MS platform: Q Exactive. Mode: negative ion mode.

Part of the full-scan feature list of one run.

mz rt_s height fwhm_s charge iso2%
209.020 632 8.5e4 21 - -
81.046 632 7.8e4 69 - -
175.036 632 7.2e4 8 - -
399.044 634 1.3e5 14 1 -
417.054 634 1.2e5 12 - -
415.038 634 9.0e4 9 - -
172.958 634 8.4e4 15 - -
421.025 635 1.3e5 15 - -
437.020 635 7.2e4 11 - -
229.012 635 7.8e4 18 - -
274.057 637 2.0e5 15 - -
373.040 637 5.0e4 11 - -
118.999 638 1.2e5 39 - -
190.950 638 5.7e4 15 - -
221.061 638 5.6e4 11 - -
302.052 638 5.0e4 18 - -
261.110 640 2.3e5 12 1 -
380.048 640 2.0e5 17 - -
291.036 640 8.6e4 23 - -
185.021 640 7.4e4 21 - -
318.053 640 6.6e4 3 - -
182.994 640 6.0e4 20 - -
126.020 640 5.8e4 29 - -
311.063 640 5.5e4 11 - -
233.155 640 4.7e4 10 - -
103.004 641 3.6e5 18 - -
179.048 641 1.6e5 8 - -
188.020 641 1.2e5 23 - -
78.959 641 1.0e5 6 - -
186.005 641 6.5e4 18 - -
179.119 641 6.1e4 6 - -
179.020 641 5.5e4 30 - -
359.044 643 2.3e5 12 1 -
293.052 643 9.5e4 19 - -
259.023 643 4.8e5 12 1 -
351.058 643 3.8e5 11 - -
201.038 643 2.9e5 15 - -
337.042 643 1.7e5 18 - -
172.026 643 1.3e5 14 - -
179.063 643 1.1e5 15 - -
355.053 643 8.3e4 14 - -
331.049 643 7.0e4 12 - -
262.057 643 7.0e4 12 - -
411.060 643 6.8e4 14 - -
232.047 643 5.1e4 18 - -
155.994 643 4.7e4 6 - -
359.121 644 2.9e5 11 1 -
76.970 644 2.5e5 91 - -
275.041 644 1.7e5 14 - -
283.030 644 1.2e5 12 - -
265.021 644 7.7e4 11 - -
358.048 644 7.6e4 9 - -
349.042 644 7.3e4 18 - -
317.016 644 6.9e4 17 - -
200.021 644 6.4e4 35 - -
219.036 644 5.9e4 12 - -
564.961 644 5.9e4 29 - -
207.051 644 5.5e4 9 - -
395.065 646 5.9e5 12 1 5
379.069 646 4.9e5 21 - -
319.049 646 2.3e5 17 - -
363.075 646 2.0e5 11 1 -
396.084 646 6.8e4 11 - -
335.064 646 4.9e4 12 - -
382.063 646 3.5e5 10 - -
323.063 646 3.3e5 26 1 -
397.081 646 2.8e5 11 1 -
239.078 646 2.6e5 15 1 -
394.068 646 2.0e5 11 - -
95.980 646 1.8e5 88 - -
277.033 646 1.6e5 6 - -
398.059 646 1.5e5 35 - -
426.071 646 1.5e5 63 - -
141.020 646 1.5e5 24 - -
367.106 646 1.5e5 9 1 -
212.021 646 1.2e5 20 - -
175.087 646 1.1e5 18 - -
142.015 646 9.5e4 17 - -
294.984 646 8.6e4 15 - -
112.004 646 8.5e4 15 - -
322.068 646 7.8e4 9 - -
263.041 646 7.5e4 20 - -
160.026 646 7.1e4 35 - -
245.031 646 7.1e4 19 - -
323.079 646 7.0e4 6 - -
247.046 646 6.5e4 11 - -
378.074 646 5.8e4 9 - -
397.033 646 5.3e4 11 - -
241.031 646 5.2e4 8 - -
362.079 646 5.2e4 9 - -
309.047 647 5.4e5 12 - -
106.023 647 2.0e5 15 - -
125.025 647 1.7e5 18 - -
179.065 647 1.5e5 12 - -
153.020 647 1.3e5 18 - -
236.042 647 1.0e5 10 - -
187.025 647 9.5e4 18 - -
330.047 647 9.3e4 20 - -
215.033 647 8.8e4 14 - -
178.992 647 8.5e4 14 - -
159.030 647 7.6e4 20 - -
143.035 647 7.4e4 23 - -
349.059 647 5.0e4 12 - -
364.022 647 4.9e4 12 - -
299.016 649 1.2e5 14 - -
71.014 649 4.3e5 18 - -
206.031 649 4.2e5 12 - -
364.058 649 2.8e5 9 - -
376.022 649 2.7e5 11 - -
78.959 649 2.1e5 8 - -
320.068 649 2.1e5 5 - -
174.005 649 1.7e5 12 - -
320.031 649 1.2e5 12 - -
132.973 649 1.2e5 9 - -
334.061 649 1.1e5 14 - -
216.929 649 8.1e4 12 - -
222.062 649 7.7e4 9 - -
383.066 649 7.3e4 9 1 -
179.119 649 6.3e4 8 - -
296.963 649 6.3e4 8 - -
204.015 649 5.8e4 20 - -
157.015 649 5.6e4 18 - -
107.024 649 5.5e4 12 - -
376.033 649 5.2e4 11 - -
360.027 650 5.8e5 12 - -
316.037 650 4.2e5 9 - -
236.988 650 1.1e5 11 - -
310.050 650 6.3e4 12 - -
333.028 650 5.2e5 9 1 -
321.028 650 4.3e5 12 1 -
318.016 650 4.3e5 9 - -
362.006 650 3.2e5 8 - -
394.032 650 2.6e5 13 - -
353.037 650 2.1e5 14 1 -
133.009 650 2.0e5 9 - -
133.009 650 2.0e5 9 - -
365.018 650 2.0e5 11 1 -
88.988 650 1.7e5 6 - -
274.026 650 1.5e5 6 - -
133.019 650 1.5e5 12 - -
369.032 650 1.3e5 11 - -
374.018 650 1.3e5 10 1 -
305.033 650 1.3e5 9 - -
348.039 650 1.2e5 9 - -
86.025 650 1.2e5 29 - -
96.978 650 1.1e5 63 - -
133.021 650 9.6e4 12 - -
345.024 650 7.3e4 10 - -
373.022 650 7.3e4 11 - -
235.046 650 6.9e4 23 - -
176.936 650 6.1e4 15 - -
159.011 650 5.7e4 9 - -
205.053 650 5.5e4 12 - -
355.016 650 5.2e4 11 - -
276.041 650 4.8e4 9 - -
365.037 652 2.7e5 17 - -
392.028 652 1.6e5 10 - -
405.049 652 1.0e5 15 - -
359.007 652 8.8e4 12 - -
315.017 652 7.9e4 9 - -
332.032 652 1.6e5 9 - -
198.986 652 1.3e5 12 - -
308.993 652 1.3e5 6 - -
394.044 652 1.2e5 13 - -
350.054 652 1.0e5 8 - -
170.994 652 9.7e4 18 - -
158.010 652 9.6e4 27 - -
100.986 652 6.5e4 51 - -
463.054 652 6.0e4 8 - -
387.042 652 5.8e4 12 - -
139.004 652 5.1e4 20 - -
126.020 652 5.0e4 9 - -
277.038 653 2.2e5 9 1 -
133.010 653 2.1e5 6 - -
445.054 653 1.7e5 11 - -
347.003 653 1.4e5 9 - -
188.982 653 1.2e5 41 - -
201.005 653 1.2e5 15 - -
178.008 653 1.0e5 14 - -
174.947 653 8.3e4 15 - -
194.947 653 7.4e4 14 - -
507.043 653 6.4e4 6 - -
446.051 655 1.0e5 9 - -
307.031 655 1.0e5 13 - -
465.089 655 9.3e4 12 - -
476.049 655 5.6e4 8 - -
290.037 655 6.0e4 12 - -
318.048 656 1.9e5 12 - -
229.036 656 1.0e5 13 - -
93.035 656 5.0e4 9 - -
424.042 658 2.7e5 6 - -
303.036 658 5.5e4 17 - -
289.033 658 6.1e5 16 - -
348.027 658 4.1e5 14 - -
421.044 658 1.4e5 12 - -
404.029 658 1.1e5 21 - -
146.994 658 7.8e4 9 - -
539.070 658 7.4e4 13 - -
625.950 658 6.5e4 8 - -
537.054 659 1.5e5 8 - -
